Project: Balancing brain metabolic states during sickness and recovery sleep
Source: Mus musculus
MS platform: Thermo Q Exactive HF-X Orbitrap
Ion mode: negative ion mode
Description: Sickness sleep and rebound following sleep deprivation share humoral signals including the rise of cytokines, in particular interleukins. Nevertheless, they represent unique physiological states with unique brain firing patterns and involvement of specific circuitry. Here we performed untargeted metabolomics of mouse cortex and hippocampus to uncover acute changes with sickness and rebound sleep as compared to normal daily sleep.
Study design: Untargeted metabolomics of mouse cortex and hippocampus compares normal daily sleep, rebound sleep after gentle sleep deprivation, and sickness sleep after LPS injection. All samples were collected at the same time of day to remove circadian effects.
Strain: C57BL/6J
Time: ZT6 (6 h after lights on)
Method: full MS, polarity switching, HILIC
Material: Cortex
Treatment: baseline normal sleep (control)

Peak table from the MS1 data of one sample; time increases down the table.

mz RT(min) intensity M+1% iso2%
147.0297 6.69 1.6e6 - -
101.0242 6.69 7.5e5 - -
174.9565 6.71 1.2e6 - -
123.0215 6.71 5.8e5 - -
73.0294 6.73 1.8e6 - -
84.0090 6.73 1.1e6 - -
145.0140 6.74 5.7e5 - -
489.2385 6.74 4.1e5 21 -
121.0293 6.76 4.2e6 - -
111.0086 6.76 1.0e6 - -
96.9771 6.76 7.2e5 - -
87.0450 6.78 3.2e6 - -
187.0973 6.78 7.9e5 11 -
92.9279 6.78 6.7e5 - -
111.0086 6.82 1.0e6 - -
179.0559 6.84 5.4e5 - -
203.0824 6.86 2.7e6 10 8
149.0453 6.86 3.9e5 - -
242.0781 6.88 2.2e6 8 -
278.0546 6.88 1.5e6 10 32
117.0192 6.88 8.3e5 - -
209.0300 6.88 7.8e5 - -
174.9564 6.89 1.5e6 - -
189.0039 6.89 7.2e5 - -
239.0034 6.93 1.2e6 - -
316.9805 6.93 5.8e5 - -
334.9912 6.93 4.8e5 - -
153.0304 6.93 4.6e5 - -
243.0620 6.95 3.9e6 11 -
256.0591 6.95 2.1e6 10 36
72.9430 6.95 5.2e5 - -
212.0232 6.97 6.0e5 - -
196.0647 6.99 2.6e6 - -
142.9984 6.99 1.4e6 - -
189.0403 6.99 9.7e5 - -
94.9250 7.01 8.4e5 - -
325.8808 7.01 7.4e5 - -
323.8830 7.01 6.5e5 10 -
178.0541 7.01 5.5e5 - -
332.9156 7.01 4.7e5 - -
